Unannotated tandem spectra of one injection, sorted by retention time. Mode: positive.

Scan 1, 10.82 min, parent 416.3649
123.0796 29
150.0672 163
151.0749 999
152.0800 150
163.0751 22
164.0829 30
177.0902 68
191.1063 161
192.1119 22
205.1213 26
416.3647 178

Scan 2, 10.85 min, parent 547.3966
265.1363 134
409.3355 147
437.3633 311
545.3937 130
547.3907 999

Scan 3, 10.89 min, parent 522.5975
160.0756 52
522.5995 999

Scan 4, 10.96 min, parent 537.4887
95.0842 42
262.2515 43
281.2965 69
282.2791 999
283.2852 90
299.3075 194
300.3083 70
336.8018 51
381.8005 102
408.7870 41
426.8000 46
537.4882 43

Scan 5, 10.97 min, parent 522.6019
270.3167 36
381.3282 35
522.5962 999

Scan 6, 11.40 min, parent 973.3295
309.2797 307
310.2827 140
973.3295 999

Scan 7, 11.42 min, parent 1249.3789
263.2373 20
265.2526 21
283.2612 24
307.2626 92
308.2671 27
309.2790 375
310.2818 85
958.6709 16
1245.8795 21
1246.3961 47
1246.8938 45
1247.4000 40
1249.3741 999

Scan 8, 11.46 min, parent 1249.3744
265.2507 15
307.2612 75
308.2643 27
309.2801 332
310.2824 36
1245.3722 16
1246.3657 31
1246.9084 24
1247.3914 40
1249.3776 999

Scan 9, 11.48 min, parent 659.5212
657.4536 45
659.5239 999

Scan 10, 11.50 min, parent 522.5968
144.0798 188
522.5961 999

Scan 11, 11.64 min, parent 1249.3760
265.2485 19
289.2618 10
307.2625 91
308.2704 10
309.2778 268
310.2842 61
569.4025 10
958.9747 10
1245.8816 30
1246.3828 30
1246.8945 32
1247.3953 52
1247.8386 14
1249.3738 999

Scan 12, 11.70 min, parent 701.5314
293.2058 53
319.2228 46
419.2775 88
577.4475 51
613.4852 55
699.5216 125
701.5341 999

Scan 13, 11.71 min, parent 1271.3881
307.2612 37
309.2780 227
310.2785 70
1268.9167 36
1269.3953 29
1271.3898 999

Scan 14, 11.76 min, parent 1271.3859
307.2604 64
309.2792 281
310.2817 45
1269.4006 22
1271.3894 999

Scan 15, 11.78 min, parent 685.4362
685.4365 999

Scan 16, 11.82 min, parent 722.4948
495.2657 79
551.3284 100
552.3290 37
577.4449 27
607.3903 68
663.4558 41
664.4551 35
685.4366 999
686.4411 276

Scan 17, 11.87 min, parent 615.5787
612.5253 27
615.5792 999

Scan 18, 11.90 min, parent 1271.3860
265.2526 14
307.2652 60
309.2784 212
310.2842 24
525.3790 16
614.4315 18
1268.3982 16
1268.8870 26
1269.4088 23
1271.3889 999

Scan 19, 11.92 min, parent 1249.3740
135.1170 12
265.2504 11
307.2618 53
309.2787 199
310.2819 62
311.2818 11
1245.8798 12
1246.3849 21
1246.8949 26
1247.3892 26
1249.3767 999

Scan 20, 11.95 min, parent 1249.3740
247.2401 12
265.2505 16
307.2628 45
308.2643 13
309.2788 193
310.2805 56
1245.8702 20
1246.3794 23
1246.9003 36
1247.3956 22
1249.3734 999

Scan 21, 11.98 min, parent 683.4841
90.9743 43
559.5124 34
615.4965 999
616.4979 421
617.5009 107

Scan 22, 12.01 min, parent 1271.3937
307.2637 49
309.2804 128
310.2837 46
1267.8671 13
1268.9076 18
1269.4130 26
1271.3857 999

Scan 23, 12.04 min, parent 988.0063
309.2774 226
310.2831 70
985.6746 39
988.0042 999

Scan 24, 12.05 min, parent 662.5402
311.2923 33
321.2400 26
377.2722 24
591.4547 40
592.4677 20
662.5417 999

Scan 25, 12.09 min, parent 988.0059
309.2771 189
973.6695 69
988.0088 999

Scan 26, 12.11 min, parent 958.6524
309.2806 313
955.6459 63
956.3298 81
958.6564 999

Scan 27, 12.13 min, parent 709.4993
90.9780 38
641.5107 999
642.5176 396
643.5250 169
706.4858 46
706.5679 68
707.4517 41
707.5642 38

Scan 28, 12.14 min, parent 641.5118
283.2664 97
311.2982 53
359.2538 53
638.6119 53
639.4087 62
641.5124 999

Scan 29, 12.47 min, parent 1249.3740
307.2634 47
309.2805 198
310.2853 34
1246.3892 12
1246.8999 24
1247.3938 22
1249.3757 999

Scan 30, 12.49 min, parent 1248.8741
265.2538 15
266.2591 16
307.2628 51
309.2798 232
310.2834 79
1245.8689 15
1246.3552 29
1246.4095 34
1246.8939 43
1248.8723 999

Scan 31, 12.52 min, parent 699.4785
522.4561 57
543.4419 60
631.4885 999
632.4943 512
633.5014 101

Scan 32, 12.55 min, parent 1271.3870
307.2641 20
308.2646 13
309.2797 131
310.2809 28
1268.9095 26
1269.4188 26
1271.3864 999

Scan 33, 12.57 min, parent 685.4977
90.9762 34
617.5128 999
618.5160 377
619.5167 91
620.5187 21
683.5217 63

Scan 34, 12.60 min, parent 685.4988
90.9761 52
617.5112 999
618.5166 389
619.5214 132
620.5224 31
683.5280 61

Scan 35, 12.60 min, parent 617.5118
393.9693 63
477.9802 90
540.0081 123
558.0146 51
615.4499 47
615.5753 140
617.5103 999

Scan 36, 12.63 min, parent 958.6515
309.2804 169
310.2835 116
956.3151 48
958.6556 999

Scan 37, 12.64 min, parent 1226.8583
265.2547 40
307.2625 62
309.2783 196
310.2883 54
1222.8466 165
1223.3589 396
1223.8628 402
1224.3612 224
1224.8729 144
1226.8599 999

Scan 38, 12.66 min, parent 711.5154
90.9765 39
327.2260 22
643.5283 999
644.5312 385
645.5361 145
647.5626 22
709.5419 37

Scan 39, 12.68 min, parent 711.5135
90.9760 25
643.5265 999
644.5297 413
645.5364 105
646.5453 27
709.5399 52

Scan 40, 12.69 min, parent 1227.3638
283.2589 18
307.2656 56
309.2811 132
1222.8607 26
1223.3583 101
1223.8557 206
1224.3577 135
1224.8744 70
1225.3666 31
1227.3630 999

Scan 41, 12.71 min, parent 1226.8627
307.2631 31
308.2627 22
309.2818 150
310.2799 34
1222.8499 80
1223.3583 366
1223.8632 270
1224.3613 188
1224.6791 21
1224.8613 112
1225.3575 68
1226.8553 999

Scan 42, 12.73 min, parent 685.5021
90.9753 42
313.2736 48
314.2771 42
617.5133 999
618.5195 456
619.4967 219
683.5339 156

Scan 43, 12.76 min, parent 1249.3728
149.1321 5
265.2546 10
307.2643 38
308.2667 9
309.2782 139
310.2845 37
481.3527 6
613.4265 5
1245.8754 6
1246.3972 16
1246.8943 33
1247.3972 24
1247.7279 5
1249.3750 999

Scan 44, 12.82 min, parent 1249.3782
265.2541 6
283.2683 5
307.2632 21
309.2798 121
310.2802 33
789.5360 5
958.9731 7
1245.8688 11
1246.3965 14
1246.9020 19
1247.3795 14
1247.8533 7
1249.3748 999

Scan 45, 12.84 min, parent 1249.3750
307.2657 27
309.2805 109
310.2852 22
1214.3495 6
1246.3889 18
1246.8829 17
1247.3627 11
1247.8068 6
1247.8662 16
1249.3750 999

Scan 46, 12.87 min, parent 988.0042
265.2530 42
309.2789 161
310.2853 42
988.0084 999

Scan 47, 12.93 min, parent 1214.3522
283.2622 49
309.2765 52
1210.3632 41
1210.8403 28
1214.3535 999

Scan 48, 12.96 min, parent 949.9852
309.2814 98
949.9830 999

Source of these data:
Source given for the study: food metagenome
Acquired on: maXis
Food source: complex
Material: torrone milk chocolate hazelnuts
Extract: ethanol-water (19:1)
Method: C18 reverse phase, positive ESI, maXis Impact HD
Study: GFOP - Food - Italy - Italy plate2
